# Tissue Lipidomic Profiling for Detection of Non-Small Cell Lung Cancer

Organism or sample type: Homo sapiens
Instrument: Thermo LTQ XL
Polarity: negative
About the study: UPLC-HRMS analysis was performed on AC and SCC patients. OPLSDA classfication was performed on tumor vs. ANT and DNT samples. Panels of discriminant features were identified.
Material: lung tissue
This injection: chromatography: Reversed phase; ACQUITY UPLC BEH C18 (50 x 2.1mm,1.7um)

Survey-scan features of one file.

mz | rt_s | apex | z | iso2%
475.319 | 180 | 1.2e5 | - | -
427.306 | 180 | 1.2e5 | - | -
235.925 | 180 | 6.9e4 | - | -
137.034 | 180 | 6.6e4 | - | -
725.424 | 180 | 5.2e4 | - | -
546.390 | 180 | 4.0e4 | - | -
355.285 | 181 | 4.2e5 | 1 | -
839.486 | 181 | 3.5e5 | 1 | -
464.314 | 181 | 3.4e5 | - | -
545.380 | 181 | 1.4e5 | - | -
180.972 | 181 | 7.7e4 | - | -
245.102 | 181 | 7.2e4 | - | -
789.471 | 181 | 6.4e4 | - | -
500.278 | 181 | 5.4e4 | - | -
477.324 | 181 | 5.2e4 | - | -
499.327 | 181 | 5.1e4 | - | -
501.334 | 181 | 4.8e4 | - | -
160.050 | 181 | 4.7e4 | - | -
796.512 | 181 | 4.1e4 | - | -
491.374 | 181 | 4.0e4 | - | -
785.497 | 181 | 4.0e4 | - | -
409.332 | 181 | 4.0e4 | - | -
866.555 | 181 | 3.9e4 | - | -
283.191 | 181 | 3.5e4 | - | -
112.002 | 181 | 3.4e4 | - | -
111.007 | 181 | 3.0e4 | - | -
465.340 | 182 | 5.1e5 | - | -
379.321 | 182 | 3.8e5 | 1 | -
449.363 | 182 | 2.6e5 | 1 | -
433.344 | 182 | 2.3e5 | 1 | 18
181.070 | 182 | 1.8e5 | - | -
495.405 | 182 | 1.7e5 | 1 | -
479.319 | 182 | 1.5e5 | 1 | 29
236.105 | 182 | 1.4e5 | - | -
447.347 | 182 | 1.3e5 | 1 | -
441.337 | 182 | 1.3e5 | 1 | -
739.455 | 182 | 1.2e5 | 1 | -
547.436 | 182 | 7.8e4 | - | -
470.197 | 182 | 7.3e4 | - | -
780.517 | 182 | 6.6e4 | - | -
468.135 | 182 | 5.7e4 | - | -
167.009 | 182 | 4.4e4 | - | -
288.072 | 182 | 4.2e4 | - | -
221.031 | 182 | 4.1e4 | - | -
187.061 | 182 | 3.8e4 | - | -
244.082 | 182 | 3.3e4 | - | -
525.324 | 182 | 2.9e4 | - | -
146.044 | 183 | 4.8e5 | - | -
593.478 | 183 | 3.8e5 | 1 | -
475.378 | 183 | 3.5e5 | 1 | -
501.394 | 183 | 3.1e5 | 1 | -
383.189 | 183 | 3.1e5 | 1 | -
521.420 | 183 | 2.9e5 | 1 | -
472.346 | 183 | 2.6e5 | 1 | -
573.451 | 183 | 1.8e5 | 1 | -
913.583 | 183 | 1.5e5 | 1 | -
215.032 | 183 | 1.3e5 | - | -
545.420 | 183 | 1.1e5 | 1 | -
787.512 | 183 | 9.2e4 | 1 | -
455.145 | 183 | 8.9e4 | - | -
204.956 | 183 | 8.7e4 | - | -
567.462 | 183 | 8.6e4 | - | -
486.361 | 183 | 8.2e4 | - | -
834.549 | 183 | 7.8e4 | 1 | -
589.447 | 183 | 7.6e4 | - | -
377.085 | 183 | 7.5e4 | - | -
231.087 | 183 | 7.4e4 | - | -
666.452 | 183 | 6.8e4 | - | -
242.943 | 183 | 6.6e4 | - | -
595.384 | 183 | 6.4e4 | - | -
154.997 | 183 | 6.0e4 | - | -
337.205 | 183 | 5.7e4 | - | -
157.014 | 183 | 4.6e4 | - | -
273.098 | 183 | 4.5e4 | - | -
297.152 | 183 | 4.4e4 | - | -
620.465 | 183 | 4.2e4 | - | -
789.526 | 183 | 4.1e4 | - | -
798.528 | 183 | 4.1e4 | - | -
183.999 | 183 | 4.0e4 | - | -
565.446 | 183 | 3.7e4 | - | -
437.363 | 183 | 3.7e4 | - | -
178.025 | 183 | 3.6e4 | - | -
860.565 | 183 | 3.5e4 | - | -
127.013 | 183 | 3.4e4 | - | -
715.455 | 183 | 3.4e4 | - | -
122.031 | 183 | 3.2e4 | - | -
122.974 | 183 | 3.2e4 | - | -
163.039 | 183 | 3.2e4 | - | -
124.006 | 185 | 4.5e5 | - | -
231.931 | 185 | 3.9e5 | - | -
132.866 | 185 | 3.4e5 | - | -
217.047 | 185 | 2.7e5 | - | -
383.316 | 185 | 2.5e5 | 1 | 43
187.941 | 185 | 2.3e5 | - | -
451.379 | 185 | 2.2e5 | 1 | -
503.410 | 185 | 2.1e5 | 1 | -
575.467 | 185 | 1.6e5 | 1 | -
339.199 | 185 | 1.5e5 | - | -
325.184 | 185 | 1.5e5 | 1 | -
650.440 | 185 | 1.4e5 | 1 | -
519.405 | 185 | 1.3e5 | 1 | -
309.174 | 185 | 1.2e5 | - | -
279.038 | 185 | 1.2e5 | - | -
309.279 | 185 | 1.1e5 | - | -
591.462 | 185 | 1.1e5 | - | -
165.018 | 185 | 1.1e5 | - | -
458.144 | 185 | 1.1e5 | - | -
765.470 | 185 | 1.0e5 | - | -
459.143 | 185 | 1.0e5 | - | -
577.483 | 185 | 1.0e5 | 1 | -
299.259 | 185 | 9.7e4 | - | -
511.307 | 185 | 9.3e4 | - | -
311.201 | 185 | 9.3e4 | - | -
311.168 | 185 | 8.9e4 | - | -
237.026 | 185 | 8.5e4 | - | -
256.059 | 185 | 8.3e4 | - | -
537.415 | 185 | 8.3e4 | - | -
425.363 | 185 | 8.3e4 | - | -
321.219 | 185 | 8.2e4 | - | -
353.200 | 185 | 7.6e4 | - | -
196.010 | 185 | 7.3e4 | - | -
735.529 | 185 | 6.3e4 | - | -
403.263 | 185 | 6.2e4 | - | -
236.095 | 185 | 5.9e4 | - | -
232.931 | 185 | 5.5e4 | - | -
473.363 | 185 | 5.0e4 | - | -
481.298 | 185 | 4.9e4 | - | -
201.076 | 185 | 4.9e4 | - | -
653.301 | 185 | 4.8e4 | - | -
155.035 | 185 | 4.8e4 | - | -
176.825 | 185 | 4.7e4 | - | -
397.225 | 185 | 4.7e4 | - | -
127.002 | 185 | 4.6e4 | - | -
139.997 | 185 | 4.4e4 | - | -
467.374 | 185 | 4.3e4 | - | -
423.384 | 185 | 4.3e4 | - | -
215.092 | 185 | 4.2e4 | - | -
202.035 | 185 | 3.9e4 | - | -
321.210 | 185 | 3.7e4 | - | -
287.113 | 185 | 3.7e4 | - | -
455.318 | 185 | 3.7e4 | - | -
285.207 | 185 | 3.7e4 | - | -
445.332 | 185 | 3.7e4 | - | -
451.324 | 185 | 3.5e4 | - | -
179.020 | 185 | 3.5e4 | - | -
164.034 | 185 | 3.4e4 | - | -
243.159 | 185 | 3.3e4 | - | -
529.368 | 185 | 3.2e4 | - | -
522.321 | 186 | 3.5e5 | 1 | -
517.389 | 186 | 2.4e5 | 1 | -
195.050 | 186 | 2.3e5 | - | -
446.330 | 186 | 2.0e5 | 1 | -
242.175 | 186 | 1.7e5 | - | -
624.424 | 186 | 1.6e5 | - | -
466.343 | 186 | 1.5e5 | - | -
461.143 | 186 | 1.4e5 | - | -
298.069 | 186 | 1.2e5 | - | -
444.360 | 186 | 7.9e4 | - | -
477.395 | 186 | 7.5e4 | - | -
252.073 | 186 | 7.3e4 | - | -
549.452 | 186 | 6.5e4 | - | -
532.376 | 186 | 6.4e4 | - | -
355.321 | 186 | 6.3e4 | - | -
457.143 | 186 | 6.3e4 | - | -
397.332 | 186 | 5.8e4 | - | -
173.008 | 186 | 5.8e4 | - | -
463.146 | 186 | 5.7e4 | - | -
259.118 | 186 | 4.8e4 | - | -
295.227 | 186 | 4.3e4 | - | -
207.975 | 186 | 4.2e4 | - | -
473.306 | 186 | 4.2e4 | - | -
166.013 | 186 | 4.1e4 | - | -
439.379 | 186 | 4.0e4 | - | -
300.066 | 186 | 3.9e4 | - | -
199.061 | 186 | 3.9e4 | - | -
779.506 | 186 | 3.7e4 | - | -
217.029 | 186 | 3.7e4 | - | -
761.496 | 186 | 3.5e4 | - | -
228.160 | 186 | 3.2e4 | - | -
116.927 | 187 | 1.1e5 | - | -
219.045 | 187 | 8.1e4 | - | -
506.360 | 187 | 7.8e4 | - | -
173.044 | 187 | 7.4e4 | - | -
673.392 | 187 | 5.3e4 | - | -
594.377 | 187 | 4.9e4 | - | -
264.064 | 187 | 4.8e4 | - | -
112.998 | 187 | 4.4e4 | - | -
230.031 | 187 | 4.3e4 | - | -
643.415 | 187 | 3.4e4 | - | -
109.998 | 187 | 3.2e4 | - | -
460.145 | 188 | 6.7e4 | - | -
523.435 | 188 | 5.0e4 | - | -
306.083 | 188 | 3.9e4 | - | -
141.001 | 188 | 3.5e4 | - | -
168.835 | 189 | 3.9e5 | - | -
174.828 | 189 | 1.3e5 | - | -
668.401 | 189 | 7.9e4 | - | -
625.427 | 189 | 5.8e4 | - | -
221.011 | 189 | 5.2e4 | - | -
194.020 | 189 | 4.6e4 | - | -
170.832 | 190 | 5.5e5 | 1 | 60
513.324 | 190 | 1.2e5 | - | -
719.398 | 190 | 8.2e4 | - | -
641.382 | 190 | 7.1e4 | - | -
743.138 | 190 | 5.2e4 | 1 | -
368.267 | 190 | 4.6e4 | - | -
199.092 | 190 | 3.4e4 | - | -
115.919 | 192 | 3.2e5 | - | -
135.969 | 192 | 1.0e5 | - | -
473.282 | 192 | 4.2e4 | - | -
172.050 | 192 | 3.9e4 | - | -
186.030 | 192 | 3.0e4 | - | -
459.326 | 193 | 5.0e5 | 1 | -
158.974 | 193 | 5.0e5 | - | -
677.433 | 193 | 6.1e4 | 1 | -
159.974 | 193 | 5.8e4 | - | -
715.125 | 193 | 5.4e4 | 1 | -
175.025 | 193 | 4.9e4 | - | -
231.015 | 193 | 4.1e4 | - | -
145.039 | 193 | 3.2e4 | - | -
227.128 | 193 | 2.6e4 | - | -
562.387 | 194 | 2.4e5 | 1 | -
590.445 | 194 | 1.3e5 | - | -
162.981 | 194 | 4.5e4 | - | -
720.402 | 194 | 3.9e4 | - | -
648.913 | 194 | 3.3e4 | - | -
285.207 | 194 | 2.6e4 | - | -
548.377 | 195 | 3.2e5 | 1 | -
162.838 | 195 | 8.5e4 | - | -
166.024 | 195 | 3.8e4 | - | -
593.405 | 196 | 3.7e5 | 1 | 11
491.340 | 196 | 1.4e5 | - | -
676.455 | 196 | 1.1e5 | 1 | -
160.841 | 196 | 8.1e4 | - | -
100.932 | 196 | 6.6e4 | - | -
116.919 | 196 | 5.6e4 | - | -
610.397 | 196 | 5.2e4 | - | -
461.332 | 196 | 3.5e4 | - | -
279.232 | 196 | 3.0e4 | - | -
684.424 | 196 | 3.0e4 | - | -
226.036 | 196 | 2.9e4 | - | -
1174.908 | 196 | 2.6e4 | - | -
842.553 | 198 | 1.2e5 | 1 | -
174.828 | 198 | 9.3e4 | - | -
818.553 | 198 | 7.5e4 | 1 | -
127.013 | 198 | 3.7e4 | - | -
661.393 | 198 | 3.0e4 | - | -
573.319 | 199 | 1.5e5 | 1 | -
761.544 | 199 | 7.0e4 | 1 | -
411.384 | 199 | 4.3e4 | - | -
163.039 | 199 | 3.4e4 | - | -
341.305 | 199 | 3.3e4 | - | -
155.070 | 199 | 2.6e4 | - | -
223.133 | 199 | 2.4e4 | - | -
933.489 | 200 | 4.3e4 | - | -
474.340 | 200 | 3.2e4 | - | -
170.009 | 200 | 2.9e4 | - | -
479.355 | 201 | 1.7e5 | - | -
376.085 | 201 | 4.1e4 | - | -
845.572 | 201 | 3.4e4 | - | -
700.907 | 201 | 3.3e4 | - | -
159.101 | 201 | 3.2e4 | - | -
150.001 | 201 | 2.7e4 | - | -
177.018 | 201 | 2.5e4 | - | -
407.168 | 202 | 5.5e4 | - | -
860.564 | 203 | 5.2e4 | 1 | -
588.403 | 203 | 5.0e4 | - | -
173.117 | 203 | 3.8e4 | - | -
146.964 | 203 | 3.6e4 | - | -
197.962 | 203 | 3.4e4 | - | -
1168.702 | 203 | 3.3e4 | - | -
779.556 | 203 | 2.9e4 | - | -
756.516 | 203 | 2.7e4 | - | -
480.359 | 205 | 6.3e4 | - | -
517.265 | 205 | 5.3e4 | - | -
816.537 | 205 | 4.6e4 | - | -
113.059 | 205 | 3.2e4 | - | -
156.065 | 205 | 2.9e4 | - | -
159.001 | 205 | 2.9e4 | - | -
902.454 | 205 | 2.5e4 | - | -
691.502 | 206 | 4.9e5 | 1 | 9
432.360 | 206 | 2.3e5 | 1 | -
634.445 | 206 | 1.2e5 | - | -
579.389 | 206 | 8.0e4 | 1 | -
488.387 | 206 | 5.1e4 | - | -
728.387 | 206 | 3.2e4 | 2 | -
903.502 | 207 | 5.7e4 | 1 | -
858.549 | 207 | 5.3e4 | - | -
299.918 | 207 | 4.8e4 | - | -
623.415 | 207 | 4.4e4 | - | -
566.403 | 207 | 4.1e4 | - | -
221.031 | 207 | 2.7e4 | - | -
498.415 | 208 | 5.0e4 | - | -
156.055 | 208 | 3.2e4 | - | -
899.529 | 208 | 2.6e4 | - | -
213.112 | 208 | 2.4e4 | - | -
1139.669 | 209 | 1.5e5 | 1 | 31
500.377 | 209 | 1.2e5 | 1 | -
707.382 | 209 | 7.9e4 | - | -
519.381 | 209 | 6.8e4 | - | -
608.429 | 209 | 6.7e4 | - | -
917.539 | 209 | 6.0e4 | 1 | -
635.448 | 209 | 4.5e4 | - | -
785.502 | 209 | 2.9e4 | - | -
477.360 | 209 | 2.8e4 | - | -
694.466 | 211 | 1.5e5 | 1 | -
761.496 | 211 | 3.3e4 | - | -
786.507 | 211 | 2.9e4 | - | -
192.004 | 211 | 2.8e4 | - | -
901.544 | 212 | 1.1e5 | 1 | -
727.886 | 212 | 3.9e4 | - | -
909.490 | 212 | 3.7e4 | - | -
143.035 | 212 | 3.2e4 | - | -
126.029 | 212 | 2.6e4 | - | -
149.982 | 212 | 2.6e4 | - | -
163.014 | 213 | 4.0e4 | - | -
657.497 | 213 | 2.7e4 | - | -
183.003 | 213 | 2.6e4 | - | -
186.030 | 213 | 2.6e4 | - | -
184.025 | 213 | 2.5e4 | - | -
879.502 | 214 | 1.5e5 | 1 | -
706.880 | 214 | 9.2e4 | 1 | -
422.363 | 214 | 3.9e4 | - | -
108.019 | 214 | 3.7e4 | - | -
155.035 | 214 | 3.6e4 | - | -
136.050 | 214 | 3.4e4 | - | -
147.019 | 214 | 2.9e4 | - | -
610.445 | 215 | 4.0e5 | 1 | 8
608.393 | 215 | 2.2e5 | 1 | -
749.544 | 215 | 1.1e5 | 1 | -
1166.687 | 215 | 9.5e4 | 1 | -
215.020 | 215 | 7.1e4 | - | -
762.507 | 215 | 7.0e4 | - | -
106.039 | 215 | 4.0e4 | - | -
311.222 | 215 | 2.8e4 | - | -
926.524 | 215 | 2.8e4 | - | -
172.097 | 215 | 2.7e4 | - | -
127.997 | 215 | 2.5e4 | - | -
836.565 | 216 | 5.5e4 | - | -
549.218 | 216 | 4.0e4 | - | -
501.395 | 216 | 3.3e4 | - | -
195.810 | 216 | 3.1e4 | - | -
199.092 | 216 | 3.0e4 | - | -
735.528 | 216 | 2.7e4 | - | -
715.455 | 218 | 8.8e4 | 1 | -
256.954 | 218 | 8.7e4 | - | -
766.476 | 218 | 8.7e4 | - | -
561.436 | 218 | 7.6e4 | - | -
719.889 | 218 | 5.8e4 | - | -
529.425 | 218 | 5.8e4 | - | -
132.055 | 218 | 4.0e4 | - | -
535.420 | 218 | 4.0e4 | - | -
551.407 | 218 | 3.7e4 | - | -
122.031 | 218 | 3.3e4 | - | -
525.392 | 218 | 3.2e4 | - | -
133.998 | 219 | 5.4e5 | - | -
1165.684 | 219 | 1.4e5 | - | -
504.372 | 219 | 4.8e4 | - | -
853.486 | 219 | 3.3e4 | - | -
953.478 | 219 | 3.2e4 | - | -
199.096 | 219 | 3.2e4 | - | -
219.015 | 219 | 2.4e4 | - | -
145.998 | 220 | 5.3e5 | - | -
637.431 | 220 | 1.8e5 | 1 | 22
627.403 | 220 | 1.0e5 | 1 | -
221.024 | 220 | 8.1e4 | - | -
595.397 | 220 | 5.9e4 | - | -
705.418 | 220 | 5.5e4 | 1 | -
763.510 | 220 | 3.7e4 | - | -
654.421 | 220 | 3.6e4 | - | -
185.117 | 220 | 2.7e4 | - | -
1123.673 | 221 | 3.6e5 | 1 | 24
885.488 | 221 | 1.0e5 | 1 | -
720.391 | 221 | 5.0e4 | - | -
794.553 | 221 | 3.7e4 | - | -
582.472 | 221 | 2.9e4 | - | -
127.972 | 221 | 2.5e4 | - | -
204.377 | 221 | 2.4e4 | - | -
741.470 | 222 | 2.2e5 | 1 | -
662.476 | 222 | 2.2e5 | 1 | -
738.507 | 222 | 7.6e4 | - | -
555.441 | 222 | 5.9e4 | - | -
548.407 | 222 | 5.3e4 | - | -
887.464 | 222 | 3.4e4 | - | -
837.568 | 222 | 3.1e4 | - | -
847.532 | 222 | 2.8e4 | - | -
172.025 | 222 | 2.5e4 | - | -
550.387 | 224 | 6.8e4 | - | -
522.392 | 224 | 6.1e4 | - | -
556.458 | 224 | 4.9e4 | - | -
896.544 | 224 | 4.5e4 | 1 | -
136.039 | 224 | 2.9e4 | - | -
311.222 | 224 | 2.7e4 | - | -
779.554 | 225 | 2.2e5 | 1 | -
929.518 | 225 | 1.6e5 | 1 | 24
572.408 | 225 | 1.1e5 | 1 | -
493.389 | 225 | 5.8e4 | - | -
903.556 | 225 | 3.4e4 | - | -
133.998 | 226 | 5.5e5 | - | -
145.998 | 226 | 5.1e5 | - | -
